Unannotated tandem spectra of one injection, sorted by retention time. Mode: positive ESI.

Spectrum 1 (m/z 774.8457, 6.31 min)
187.1082 8
201.1234 4
219.1496 4
229.1185 21
230.1215 3
247.1441 7
300.1918 9
331.1643 6
360.2257 3
376.1873 100
377.1898 22
378.1924 3
388.2231 4
447.2600 9
448.2618 2
475.2555 94
476.2577 26
477.2601 4
489.2698 4
560.3421 4
588.3389 23
589.3409 8
590.3443 2

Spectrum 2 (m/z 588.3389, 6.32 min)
169.1319 6
183.1507 8
197.1288 12
211.1434 24
213.1571 7
217.1373 4
227.1756 10
229.1648 4
245.1310 5
267.1496 14
268.1462 4
272.1623 5
279.1703 6
280.1704 5
295.1448 100
296.1459 13
310.2109 13
324.2307 7
342.2384 17
344.1985 4
376.2239 7
392.1965 4
395.3039 5
423.2974 8
454.2470 4
489.3066 9
490.3083 4
586.3549 4

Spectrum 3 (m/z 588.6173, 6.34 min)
169.1346 6
183.1495 35
197.1285 46
199.1806 8
211.1441 81
212.1469 9
213.1623 6
217.1380 6
227.1756 11
245.1847 10
267.1510 13
277.1161 6
279.1693 29
280.1751 6
283.2232 6
295.1439 100
296.1479 14
310.2112 50
311.2147 13
324.2277 37
325.2319 14
342.2389 31
343.2384 7
358.2091 10
366.1889 6
376.2235 10
377.2267 8
395.2998 26
423.2960 30
424.2973 17
471.2956 6
472.2510 6
489.3068 37
490.3089 14
510.2657 7
563.2748 6

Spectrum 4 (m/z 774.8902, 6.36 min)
187.1082 10
201.1241 3
229.1185 21
230.1231 2
247.1436 5
300.1922 14
328.1868 2
331.1652 5
360.2257 3
361.2326 2
376.1865 97
377.1897 29
378.1924 2
388.2209 4
444.2430 2
447.2592 5
475.2544 100
476.2581 24
477.2605 5
489.2706 3
490.2715 2
560.3427 7
561.3504 3
588.3395 25
589.3407 9
590.3447 3

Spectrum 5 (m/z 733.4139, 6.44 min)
199.1077 7
211.1454 4
215.1391 4
227.1028 20
229.1193 7
235.1432 15
243.1333 12
244.1353 4
245.1283 31
246.1340 9
261.1469 8
263.1391 49
264.1426 4
302.1034 5
314.2060 6
332.1977 7
340.1849 12
342.1989 5
358.1974 100
359.1988 18
360.2082 5
376.2232 61
377.2250 9
431.2648 5
443.2498 5
447.2951 7
471.2822 14
472.2832 7
473.2938 4
475.2908 36
476.2924 10
574.3394 7
602.3129 7
604.3330 19
605.3378 7
733.4124 28

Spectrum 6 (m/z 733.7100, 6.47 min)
185.1662 4
213.1605 7
215.1391 8
227.1040 4
229.1184 7
235.1441 12
236.1486 5
243.1335 13
245.1278 38
246.1317 6
261.1452 18
263.1389 45
264.1420 11
265.1440 3
314.2076 6
332.1956 9
342.2017 6
343.2060 3
358.2099 55
359.2142 10
360.2132 8
376.2225 100
377.2262 23
431.2659 6
443.2511 4
447.2956 23
448.2982 7
471.2773 5
473.2940 10
475.2905 57
476.2924 22
574.3467 6
586.3287 3
604.3328 36
605.3365 12
717.4178 6

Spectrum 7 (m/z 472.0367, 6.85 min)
169.0987 10
185.1663 4
199.0709 6
211.1434 4
219.1502 21
227.0675 5
233.1656 8
244.1293 100
245.1320 14
246.1383 4
247.1429 13
248.1458 5
261.1592 12
282.1809 4
294.1441 12
312.1550 37
340.1489 30
341.1512 5
357.2108 5
360.2276 15
457.2837 5
459.2233 12
460.2285 8

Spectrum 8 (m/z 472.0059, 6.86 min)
169.0963 9
199.0709 7
211.1457 7
213.1591 5
219.1493 15
220.1531 6
227.0663 11
233.1629 7
244.1300 100
245.1339 12
247.1440 22
261.1601 16
282.1815 6
294.1464 13
312.1555 29
313.1596 6
322.1761 6
340.1520 27
341.1515 8
357.2105 5
360.2289 14
361.2292 10
376.1829 5
441.2119 7
459.2230 20
460.2234 5

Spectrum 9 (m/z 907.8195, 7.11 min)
300.1913 8
340.1537 8
340.1877 8
443.2380 23
443.7413 17
444.2408 11
459.2232 10
462.2135 9
470.1945 7
487.2161 30
487.9414 8
488.2181 24
503.2876 7
546.2987 9
558.2889 11
586.2843 33
587.2908 13
588.2888 8
655.3167 7
671.3563 8
681.3922 15
699.3663 14
700.3770 9
701.3655 7
822.3406 8
885.4728 100
886.4756 58
887.4741 18
894.4000 8

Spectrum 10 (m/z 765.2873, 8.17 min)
188.0558 7
214.0703 5
232.0811 5
236.1099 69
237.1131 9
238.1099 5
275.0885 5
293.0974 78
293.1311 100
294.1022 11
294.1347 18
295.1320 6
311.1071 26
332.1046 7
380.1622 12
381.1603 7
398.1726 11
485.2814 6
506.1956 5
507.1986 5
549.2000 6
567.2109 20
568.2073 6
585.2214 46
586.2255 13
587.2280 7
603.2295 8
652.3043 6
765.2900 7

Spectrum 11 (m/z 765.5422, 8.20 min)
188.0560 10
214.0724 6
236.1095 49
237.1133 16
238.1074 7
293.0984 82
293.1318 100
294.1005 12
294.1351 13
295.1298 8
302.1048 7
311.1079 25
332.1101 5
380.1631 13
398.1772 12
561.2701 5
567.2108 35
568.2153 12
569.2104 9
585.2210 36
586.2213 12
597.2413 8
604.2353 7

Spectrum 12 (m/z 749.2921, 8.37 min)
188.0548 5
216.0871 7
236.1100 81
237.1130 11
238.1057 7
277.1027 58
278.1064 12
293.1317 100
294.1356 20
295.1108 7
295.1281 8
302.0969 7
364.1677 7
382.1778 16
383.1775 8
494.7263 6
508.2065 6
509.2125 5
551.2159 5
569.2252 37
570.2267 18
571.2278 5
691.3450 5
749.2842 7

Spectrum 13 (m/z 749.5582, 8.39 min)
188.0568 3
216.0870 5
217.0891 2
236.1106 67
237.1129 11
238.1065 5
249.1046 2
259.0916 3
265.1358 3
277.1028 54
278.1075 5
293.1320 100
294.1345 17
295.1137 6
295.1303 6
364.1664 8
382.1795 14
383.1824 3
508.2097 8
509.2143 4
526.2222 2
551.2093 2
569.2265 31
570.2281 14
571.2291 5
587.2375 3

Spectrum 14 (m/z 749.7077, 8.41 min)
216.0866 5
236.1105 70
237.1141 10
238.1067 4
259.0920 5
265.1373 4
277.1027 39
278.1073 5
293.1315 100
294.1339 16
295.1136 14
364.1682 7
365.1714 3
382.1787 16
383.1815 2
508.2097 7
509.2130 2
551.2151 4
569.2266 25
570.2294 11
571.2252 3
587.2363 2
588.2438 2

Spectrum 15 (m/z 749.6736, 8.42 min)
188.0551 3
216.0867 10
236.1104 80
237.1132 16
238.1073 5
254.1208 3
259.0917 4
265.1350 3
277.1032 43
278.1053 5
293.1317 100
294.1339 20
295.1143 19
364.1685 9
382.1783 18
383.1825 2
424.1894 2
508.2107 11
509.2100 4
551.2197 2
569.2264 39
570.2294 11
571.2286 4
587.2321 2

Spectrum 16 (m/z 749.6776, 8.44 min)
188.0563 2
188.0940 2
216.0856 10
236.1103 85
237.1140 12
238.1067 4
254.1210 2
259.0932 3
265.1357 3
277.1032 42
278.1057 6
293.1313 100
294.1348 21
295.1143 15
296.1161 4
302.1008 2
364.1672 9
382.1786 14
383.1826 6
508.2109 15
509.2116 5
551.2111 4
569.2263 40
570.2300 11
571.2229 3
588.2412 4

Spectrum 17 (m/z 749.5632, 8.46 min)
216.0876 10
217.0878 3
236.1103 68
237.1126 14
265.1371 4
277.1026 43
278.1041 3
293.1313 100
294.1351 20
295.1124 16
296.1173 4
302.1007 4
364.1674 6
382.1778 19
383.1827 3
508.2105 11
509.2142 3
510.2122 4
569.2257 44
570.2288 11
571.2316 3
588.8189 3
700.0147 4

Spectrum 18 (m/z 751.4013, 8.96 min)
537.3057 6
565.3032 4
587.2369 6
680.3661 10
692.3801 4
729.4173 12
730.4174 4
751.3976 100

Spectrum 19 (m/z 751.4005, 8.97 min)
284.0882 3
302.0983 5
680.3679 10
681.3678 5
723.4207 4
729.4146 4
730.4273 4
751.3986 100

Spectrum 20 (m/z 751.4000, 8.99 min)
497.2530 6
643.3284 5
680.3533 7
729.4202 12
730.4193 6
751.3995 100

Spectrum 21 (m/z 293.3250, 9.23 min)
236.1107 100
237.1120 17
238.1051 3
265.1364 16
266.1383 3

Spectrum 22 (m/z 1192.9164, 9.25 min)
236.1107 8
237.1145 3
293.1313 60
294.1342 10
295.1275 3
380.1632 18
381.1683 6
382.1625 2
398.1739 100
399.1771 24
400.1746 6

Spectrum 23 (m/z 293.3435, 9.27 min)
236.1110 100
237.1129 28
238.1065 4
265.1360 10

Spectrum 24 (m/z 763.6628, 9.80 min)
236.1101 100
237.1125 16
238.1068 5
254.1207 4
293.1318 92
294.1344 15
295.1328 3
302.1012 2
382.1784 26
383.1805 8
384.1765 3
404.1609 6

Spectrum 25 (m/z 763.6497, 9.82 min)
236.1107 97
237.1138 11
238.1048 6
254.1199 4
293.1306 100
294.1347 21
295.1280 6
379.2154 4
382.1788 47
383.1805 9
384.1783 6
404.1630 9
405.9056 4
412.1890 3

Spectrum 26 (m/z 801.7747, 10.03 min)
236.1109 37
237.1124 7
238.1062 3
311.1419 100
312.1444 20
313.1415 6

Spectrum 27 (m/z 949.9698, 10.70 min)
165.1283 26
173.1318 13
193.1590 21
199.1488 9
205.1593 20
211.1700 69
212.1725 10
217.1580 10
225.1132 14
231.1741 10
233.1168 9
235.1326 11
247.1324 10
251.1785 11
253.1952 11
275.1663 9
283.2054 12
287.1651 16
299.2354 10
305.1741 12
341.2110 9
343.1906 10
345.2037 9
399.2517 12
421.2760 11
439.2824 40
440.2852 10
457.2937 100
458.2971 20
671.3785 9
855.5408 11
895.5746 11
913.5834 18
914.5839 12
931.5939 27
932.5986 22

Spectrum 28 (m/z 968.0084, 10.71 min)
183.1390 12
191.1431 11
193.1588 14
205.1584 12
211.1693 42
212.1736 10
213.1623 10
219.1741 10
225.1120 12
231.1752 14
247.1321 10
253.1952 9
259.2057 11
263.1285 9
287.1644 14
305.1746 18
323.2000 11
327.1953 16
347.2369 23
359.2213 11
381.2412 15
399.2523 18
421.2743 11
439.2845 55
457.2939 100
458.2974 30
474.3183 16
475.3052 22
855.5418 10
874.5525 10
913.5857 21
914.5897 10
931.5920 30
932.5956 21
949.6039 31
950.6102 23

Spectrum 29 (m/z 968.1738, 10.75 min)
224.1280 2
287.1645 3
332.2206 3
342.2045 2
360.2154 4
368.2938 4
378.2262 3
394.3101 3
420.2879 4
438.2994 14
439.3000 5
440.2877 2
456.3105 58
457.3129 23
458.3164 5
474.3214 100
475.3241 35
476.3271 7

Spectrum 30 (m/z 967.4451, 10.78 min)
332.2201 3
360.2169 4
368.2940 3
378.2270 3
394.3092 2
420.2894 3
438.2995 13
439.3007 5
456.3106 57
457.3137 20
458.3160 4
474.3216 100
475.3248 30
476.3268 5

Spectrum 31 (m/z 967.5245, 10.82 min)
287.1635 2
332.2214 3
360.2159 5
368.2940 3
378.2273 4
394.3100 3
420.2878 3
438.2995 13
439.2892 4
439.2981 3
456.3101 59
457.3134 20
458.3170 5
474.3216 100
475.3239 29
476.3262 5

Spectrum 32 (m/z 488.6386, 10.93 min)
146.0820 80
147.0843 11
158.0861 9
187.1479 10
188.0915 10
196.0978 11
237.1638 8
238.1434 8
256.1541 9
260.1605 7
293.2253 7
336.2155 7
346.2378 13
347.2392 9
364.2467 20
365.2473 9
374.2315 24
375.2382 13
382.3092 31
383.3143 12
384.2865 10
392.2420 33
393.2461 13
408.3234 10
435.3065 7
439.2830 13
452.3157 22
453.3186 9
457.2934 9
458.2963 10
470.3259 100
471.3280 35
472.3288 10

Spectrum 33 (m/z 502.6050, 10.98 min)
156.1031 13
160.0975 100
161.1003 11
175.1488 8
177.1278 9
185.1323 9
187.1474 15
199.1479 10
201.1659 10
202.1084 19
202.1727 10
205.1581 9
215.1424 12
270.1703 20
308.1858 9
350.2329 10
378.2618 59
406.2569 40
407.2615 13
484.3425 17
488.3352 10

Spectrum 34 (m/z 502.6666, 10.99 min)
160.0970 100
161.0993 10
172.0978 4
173.1326 3
185.1322 4
187.1483 6
189.1647 3
197.1313 7
201.1641 5
202.1075 20
203.1092 5
209.1377 4
211.1497 4
215.1448 4
219.1003 4
223.1498 3
235.0973 3
249.1629 3
270.1698 9
293.2265 3
297.1861 4
308.1847 4
311.2380 3
315.1928 3
320.2238 5
336.2169 4
343.1890 4
350.2331 7
360.2525 4
378.2630 45
379.2667 9
406.2580 30
407.2599 7
439.2796 3
484.3410 14
485.3435 7

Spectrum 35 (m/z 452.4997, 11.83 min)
216.0635 4
237.2204 5
280.2634 18
281.2659 4
311.2582 100
312.2612 25
313.2646 3

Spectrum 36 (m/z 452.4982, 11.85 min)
216.0642 3
237.2216 3
280.2632 13
281.2676 3
311.2583 100
312.2616 25
313.2624 4

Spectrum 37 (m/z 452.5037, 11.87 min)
216.0634 2
237.2207 5
280.2634 14
281.2669 3
311.2579 100
312.2615 21
313.2641 3

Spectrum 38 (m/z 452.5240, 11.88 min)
155.0108 2
237.2217 5
280.2624 16
281.2675 4
311.2581 100
312.2608 23
313.2653 3

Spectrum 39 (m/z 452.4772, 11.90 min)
216.0618 4
237.2228 6
280.2645 18
311.2572 100
312.2611 31
313.2654 4

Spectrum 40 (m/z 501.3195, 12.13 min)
461.3266 12
462.3264 6
478.2900 20
479.3346 6
501.3182 100

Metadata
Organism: Sorangium cellulosum
Acquired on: maXis 4G
Study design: Method development for SPL-MS2, a data acquisition approach for LC-MS2 of myxobacterial extracts, compared with standard auto-MS2. Two Sorangium cellulosum strains were grown in several media, and extracts pooled from three biological replicates were measured in technical triplicate, together with medium blanks.
Method: SPL-MS2
Strain: So ceGT47
Medium: H medium
Extract: culture extract
Study: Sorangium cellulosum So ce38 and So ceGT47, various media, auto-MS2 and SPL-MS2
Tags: myxobacteria, Sorangium cellulosum, SPL-MS2
